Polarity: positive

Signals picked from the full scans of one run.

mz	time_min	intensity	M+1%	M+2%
330.557	4.07	3.0e1	-	-
265.021	4.07	7.1e0	-	-
587.139	4.08	5.5e1	-	-
605.123	4.08	1.0e1	-	-
958.136	4.08	3.1e1	-	-
436.023	4.08	3.0e1	-	-
478.565	4.08	2.3e1	-	-
479.047	4.09	2.7e1	-	-
581.138	4.09	2.6e1	-	-
582.155	4.11	1.0e1	-	-
151.038	4.12	3.3e1	-	-
431.108	4.13	3.2e1	-	-
186.956	4.13	2.3e1	-	-
757.220	4.14	1.8e1	-	-
155.004	4.14	1.9e1	-	-
619.069	4.15	3.5e1	-	-
827.106	4.15	1.4e1	-	-
1129.300	4.16	3.2e1	-	-
659.090	4.16	1.2e1	-	-
445.108	4.16	1.1e1	-	-
592.110	4.17	3.7e1	-	-
666.075	4.17	1.1e1	-	-
901.630	4.17	6.4e0	-	-
664.086	4.18	3.1e1	-	-
665.060	4.18	1.7e1	-	-
169.975	4.19	9.1e0	-	-
115.966	4.19	1.4e1	-	-
142.966	4.19	9.1e0	-	-
128.951	4.20	4.7e1	-	-
102.093	4.20	2.5e1	-	-
158.005	4.21	1.2e1	-	-
110.020	4.23	1.1e1	-	-
100.509	4.23	9.1e0	-	-
169.984	4.25	1.3e1	-	-
112.959	4.25	9.1e0	-	-
111.987	4.28	1.3e1	-	-
529.041	4.29	2.7e1	-	-
648.579	4.29	1.8e1	-	-
325.040	4.30	1.6e1	-	-
339.076	4.30	2.8e1	-	-
158.004	4.30	1.6e1	-	-
114.968	4.30	1.1e1	-	-
186.960	4.31	3.0e1	-	-
201.013	4.31	1.1e1	-	-
143.965	4.31	8.1e0	-	-
566.166	4.32	2.7e1	-	-
130.008	4.34	1.0e1	-	-
612.168	4.34	9.1e0	-	-
112.016	4.35	1.9e1	-	-
169.982	4.35	1.3e1	-	-
139.990	4.35	9.1e0	-	-
395.097	4.38	3.2e1	-	-
102.093	4.38	2.7e1	-	-
105.034	4.39	4.3e1	-	-
598.173	4.39	7.1e0	-	-
202.090	4.40	1.5e1	-	-
142.969	4.40	7.6e0	-	-
611.172	4.41	2.5e1	-	-
665.104	4.41	1.4e1	-	-
841.121	4.42	5.6e1	-	-
840.123	4.42	5.0e1	-	-
801.196	4.42	4.7e1	-	-
647.167	4.42	4.4e1	-	-
802.186	4.42	2.4e1	58	-
177.057	4.42	2.0e1	-	-
657.170	4.42	1.5e1	-	-
566.176	4.43	1.5e1	-	-
421.559	4.43	1.1e1	-	-
143.964	4.45	1.5e1	-	-
115.965	4.46	1.6e1	-	-
111.982	4.46	1.5e1	-	-
130.967	4.46	5.1e1	-	-
611.162	4.46	3.7e1	-	-
158.003	4.47	1.3e1	-	-
154.999	4.48	2.6e1	-	-
578.153	4.48	1.0e1	-	-
145.930	4.48	9.1e0	-	-
737.429	4.49	8.9e0	-	-
374.236	4.50	2.1e1	-	-
143.958	4.50	7.6e0	-	-
110.017	4.51	1.9e1	-	-
139.972	4.52	7.5e0	-	-
653.141	4.52	2.4e1	-	-
112.962	4.52	1.1e1	-	-
565.156	4.53	3.1e1	-	-
145.934	4.53	1.4e1	-	-
171.995	4.53	8.1e0	-	-
577.159	4.54	1.9e1	-	-
597.170	4.55	1.4e1	-	-
115.968	4.59	1.4e1	-	-
565.168	4.60	2.0e1	-	-
112.016	4.63	1.8e1	-	-
609.185	4.63	2.5e1	-	-
758.217	4.65	2.5e1	-	-
520.197	4.66	3.4e1	-	-
577.153	4.67	3.0e1	-	-
100.509	4.67	1.5e1	-	-
169.980	4.67	1.1e1	-	-
130.971	4.68	4.2e1	-	-
110.021	4.68	1.5e1	-	-
165.055	4.69	1.7e1	-	-
110.016	4.70	1.9e1	-	-
102.016	4.70	7.1e0	-	-
112.959	4.71	1.1e1	-	-
451.121	4.73	5.1e1	29	-
171.995	4.73	1.2e1	-	-
158.001	4.73	1.0e1	-	-
655.187	4.74	2.9e1	-	-
182.983	4.74	2.0e1	-	-
596.175	4.74	1.4e1	-	-
139.967	4.74	1.1e1	-	-
115.964	4.75	1.5e1	-	-
699.054	4.75	7.1e0	-	-
112.014	4.76	1.9e1	-	-
625.178	4.76	1.1e1	-	-
787.221	4.78	2.1e1	-	-
130.967	4.79	4.7e1	-	-
577.160	4.79	3.4e1	-	-
154.992	4.82	2.2e1	-	-
201.013	4.82	1.3e1	-	-
142.966	4.83	1.1e1	-	-
595.172	4.84	4.5e1	-	-
112.018	4.84	2.1e1	-	-
182.977	4.84	1.8e1	-	-
207.068	4.84	1.1e1	-	-
823.193	4.85	3.8e1	-	-
624.280	4.85	2.1e1	-	-
178.062	4.85	1.1e1	-	-
428.075	4.85	4.4e1	40	-
856.141	4.85	2.8e1	-	-
147.047	4.85	1.7e1	-	-
944.134	4.85	1.6e1	-	-
624.289	4.86	2.3e1	-	-
184.990	4.86	9.4e0	-	-
825.132	4.88	5.2e1	70	-
595.159	4.88	3.2e1	-	-
793.200	4.88	2.9e1	-	-
770.204	4.88	2.5e1	-	-
112.960	4.88	1.1e1	-	-
1256.213	4.88	8.1e0	-	-
839.646	4.88	8.1e0	-	-
648.090	4.89	2.9e1	-	-
787.216	4.89	1.9e1	-	-
385.128	4.90	3.0e1	-	-
117.936	4.90	1.1e1	-	-
130.966	4.92	4.8e1	-	-
175.147	4.92	1.1e1	-	-
182.980	4.93	1.6e1	-	-
111.989	4.93	1.4e1	-	-
515.154	4.95	5.3e1	-	-
102.092	4.95	2.9e1	-	-
581.155	4.95	2.6e1	-	-
145.930	4.95	1.3e1	-	-
158.000	4.95	1.3e1	-	-
186.957	4.96	3.3e1	-	-
581.162	4.96	3.1e1	-	-
169.972	4.96	1.5e1	-	-
115.966	4.96	1.4e1	-	-
495.126	4.96	1.2e1	-	-
117.958	4.96	1.0e1	-	-
100.507	4.96	1.5e1	-	-
845.183	4.97	1.6e1	-	-
111.521	4.98	7.8e0	-	-
803.216	5.00	1.3e1	-	-
624.294	5.01	1.9e1	-	-
701.162	5.03	2.4e1	-	-
114.973	5.03	1.0e1	-	-
569.312	5.04	1.9e1	-	-
493.142	5.04	1.5e1	-	-
655.178	5.05	1.8e1	-	-
611.183	5.06	2.4e1	-	-
143.962	5.06	1.2e1	-	-
102.014	5.06	8.1e0	-	-
156.968	5.07	1.1e1	-	-
114.968	5.08	1.2e1	-	-
689.206	5.08	1.1e1	-	-
159.963	5.08	1.1e1	-	-
201.007	5.09	1.2e1	-	-
185.981	5.09	1.2e1	-	-
127.037	5.10	8.1e0	-	-
479.114	5.11	8.1e0	-	-
143.958	5.12	9.6e0	-	-
742.212	5.12	2.4e1	-	-
102.094	5.12	2.1e1	-	-
140.987	5.12	8.1e0	-	-
597.168	5.12	8.1e0	-	-
171.991	5.13	1.0e1	-	-
552.259	5.14	3.5e1	-	-
209.156	5.14	7.1e0	-	-
100.507	5.16	1.7e1	-	-
186.962	5.17	3.3e1	-	-
594.286	5.18	1.2e1	-	-
799.165	5.18	2.1e1	-	-
186.958	5.20	3.8e1	-	-
434.113	5.20	2.7e1	-	-
114.970	5.20	1.5e1	-	-
655.185	5.20	1.5e1	-	-
156.981	5.20	7.1e0	-	-
111.981	5.21	1.9e1	-	-
550.236	5.22	2.7e1	-	-
115.965	5.23	1.4e1	-	-
264.987	5.23	1.2e1	-	-
105.033	5.23	3.0e1	-	-
102.090	5.23	2.9e1	-	-
117.931	5.23	9.1e0	-	-
862.217	5.25	1.8e1	-	-
102.094	5.26	2.4e1	-	-
130.014	5.26	1.0e1	-	-
550.253	5.27	2.3e1	-	-
171.989	5.27	1.2e1	-	-
201.014	5.28	1.2e1	-	-
590.078	5.29	2.8e1	-	-
633.092	5.29	2.4e1	-	-
546.035	5.29	2.2e1	-	-
757.204	5.29	2.6e1	-	-
112.017	5.29	2.0e1	-	-
1007.258	5.29	1.2e1	-	-
631.104	5.29	1.1e1	-	-
983.241	5.29	8.1e0	-	-
522.247	5.30	3.0e1	-	-
525.115	5.30	2.8e1	-	-
354.089	5.30	2.5e1	-	-
587.088	5.30	7.1e0	-	-
102.091	5.31	2.3e1	-	-
332.087	5.31	2.1e1	-	-
558.076	5.32	1.7e1	-	-
201.005	5.33	1.3e1	-	-
115.963	5.34	1.7e1	-	-
102.019	5.34	9.1e0	-	-
110.020	5.38	2.2e1	-	-
112.018	5.38	2.2e1	-	-
303.892	5.39	1.1e1	-	-
114.967	5.39	1.1e1	-	-
520.230	5.40	2.9e1	-	-
117.937	5.40	1.1e1	-	-
155.001	5.41	1.9e1	-	-
171.997	5.41	1.2e1	-	-
201.015	5.44	1.4e1	-	-
149.029	5.44	1.0e1	-	-
154.995	5.45	2.9e1	-	-
111.977	5.45	1.9e1	-	-
102.012	5.45	8.7e0	-	-
102.094	5.45	2.2e1	-	-
660.205	5.46	2.5e1	-	-
139.986	5.47	1.7e1	-	-
744.210	5.50	3.7e1	-	-
833.240	5.50	2.3e1	-	-
157.998	5.50	1.6e1	-	-
142.960	5.50	1.1e1	-	-
154.999	5.51	3.0e1	-	-
331.085	5.51	2.4e1	-	-
714.198	5.52	3.6e1	-	-
771.209	5.52	3.2e1	-	-
963.269	5.52	1.0e1	-	-
111.519	5.52	8.1e0	-	-
115.965	5.53	2.0e1	-	-
145.932	5.53	1.2e1	-	-
760.195	5.53	8.1e0	-	-
802.231	5.56	2.2e1	-	-
143.958	5.56	1.3e1	-	-
328.302	5.57	2.1e1	-	-
182.979	5.60	2.3e1	-	-
140.995	5.61	1.1e1	-	-
115.969	5.61	2.4e1	-	-
741.205	5.61	1.0e1	-	-
156.967	5.61	6.9e0	-	-
111.983	5.63	2.4e1	-	-
112.962	5.64	2.2e1	-	-
154.999	5.67	2.5e1	-	-
142.964	5.67	7.7e0	-	-
331.067	5.67	7.1e0	-	-
149.952	5.67	1.0e1	-	-
567.174	5.69	3.1e1	-	-
169.984	5.69	1.3e1	-	-
112.020	5.71	2.6e1	-	-
100.509	5.72	1.9e1	-	-
711.193	5.72	1.1e1	-	-
115.966	5.74	1.8e1	-	-
117.957	5.74	7.1e0	-	-
112.016	5.75	3.4e1	-	-
111.984	5.76	1.8e1	-	-
156.965	5.78	1.3e1	-	-
154.992	5.78	2.7e1	-	-
201.009	5.79	1.6e1	-	-
303.892	5.80	9.1e0	-	-
142.970	5.81	1.4e1	-	-
158.004	5.85	1.5e1	-	-
111.981	5.87	2.2e1	-	-
169.979	5.87	1.4e1	-	-
1547.036	5.88	9.1e0	-	-
775.212	5.89	1.5e1	-	-
143.954	5.89	8.1e0	-	-
111.984	5.90	2.2e1	-	-
126.954	5.90	7.1e0	-	-
149.949	5.92	8.1e0	-	-
689.206	5.93	1.7e1	-	-
527.159	5.94	1.7e1	-	-
145.930	5.94	1.4e1	-	-
717.210	5.95	2.7e1	-	-
185.989	5.95	1.0e1	-	-
102.012	5.95	6.8e0	-	-
115.965	5.96	2.1e1	-	-
147.965	5.96	1.0e1	-	-
112.014	5.97	2.6e1	-	-
1278.881	5.97	1.3e1	-	-
100.510	5.98	1.4e1	-	-
110.019	6.00	2.3e1	-	-
282.057	6.00	1.8e1	-	-
130.011	6.01	6.4e0	-	-
155.000	6.02	3.4e1	-	-
159.964	6.02	1.5e1	-	-
158.005	6.02	1.3e1	-	-
114.976	6.02	9.6e0	-	-
185.981	6.05	1.0e1	-	-
113.014	6.05	8.1e0	-	-
186.958	6.05	4.7e1	-	-
128.955	6.05	4.6e1	-	-
112.018	6.05	3.0e1	-	-
241.892	6.08	1.5e1	-	-
761.195	6.08	1.1e1	-	-
114.971	6.08	1.0e1	-	-
111.518	6.09	9.1e0	-	-
182.982	6.10	2.8e1	-	-
169.974	6.11	1.6e1	-	-
117.932	6.11	8.1e0	-	-
110.019	6.11	2.3e1	-	-
145.931	6.11	1.4e1	-	-
982.910	6.14	8.8e0	-	-
154.998	6.15	3.4e1	-	-
236.951	6.15	9.1e0	-	-
130.003	6.16	7.1e0	-	-
143.960	6.16	1.1e1	-	-
114.970	6.17	1.4e1	-	-
115.966	6.20	1.8e1	-	-
117.933	6.22	1.0e1	-	-
111.986	6.22	2.9e1	-	-
186.961	6.23	4.9e1	-	-
185.984	6.23	1.3e1	-	-
113.017	6.27	8.1e0	-	-
287.055	6.27	4.6e1	-	-
130.009	6.27	9.1e0	-	-
149.956	6.27	9.1e0	-	-
139.993	6.28	1.1e1	-	-
100.010	6.28	7.3e0	-	-
149.953	6.28	6.6e0	-	-
111.982	6.29	2.3e1	-	-
331.086	6.29	1.3e1	-	-
185.984	6.29	1.3e1	-	-
126.962	6.30	7.1e0	-	-
111.520	6.33	1.2e1	-	-
171.989	6.37	9.1e0	-	-
186.959	6.38	5.0e1	16	-
182.981	6.38	2.5e1	-	-
258.887	6.38	1.0e1	-	-
112.957	6.39	1.6e1	-	-
115.968	6.40	2.1e1	-	-
111.984	6.42	2.4e1	-	-
169.974	6.42	1.9e1	-	-
547.294	6.42	1.3e1	-	-
110.523	6.42	8.1e0	-	-
325.103	6.44	7.1e0	-	-
195.141	6.45	1.7e1	-	-
115.962	6.46	2.7e1	-	-
419.100	6.47	2.6e1	-	-
730.218	6.47	2.1e1	-	-
114.974	6.47	1.0e1	-	-
159.966	6.49	1.8e1	-	-
111.518	6.51	1.4e1	-	-
110.018	6.52	3.0e1	-	-
102.092	6.52	2.6e1	-	-
102.014	6.52	7.1e0	-	-
201.006	6.55	2.4e1	-	-
113.017	6.55	8.9e0	-	-
111.522	6.55	1.0e1	-	-
236.944	6.57	1.5e1	-	-
157.993	6.57	1.3e1	-	-
184.983	6.57	1.1e1	-	-
846.452	6.58	7.1e0	-	-
111.519	6.60	1.1e1	-	-
149.953	6.60	1.1e1	-	-
115.967	6.61	2.5e1	-	-
114.969	6.64	1.4e1	-	-
111.980	6.65	2.4e1	-	-
169.978	6.65	1.4e1	-	-
154.998	6.66	3.0e1	-	-
142.968	6.66	1.5e1	-	-
115.963	6.67	2.2e1	-	-
143.962	6.67	1.2e1	-	-
159.966	6.68	1.9e1	-	-
169.982	6.69	1.4e1	-	-
117.934	6.69	1.0e1	-	-
185.986	6.70	1.4e1	-	-
142.960	6.70	9.2e0	-	-
317.256	6.71	1.3e1	-	-
102.095	6.71	2.3e1	-	-
113.016	6.73	9.1e0	-	-
154.995	6.74	3.0e1	-	-
100.508	6.74	2.2e1	-	-
145.932	6.77	1.8e1	-	-
169.977	6.78	2.1e1	-	-
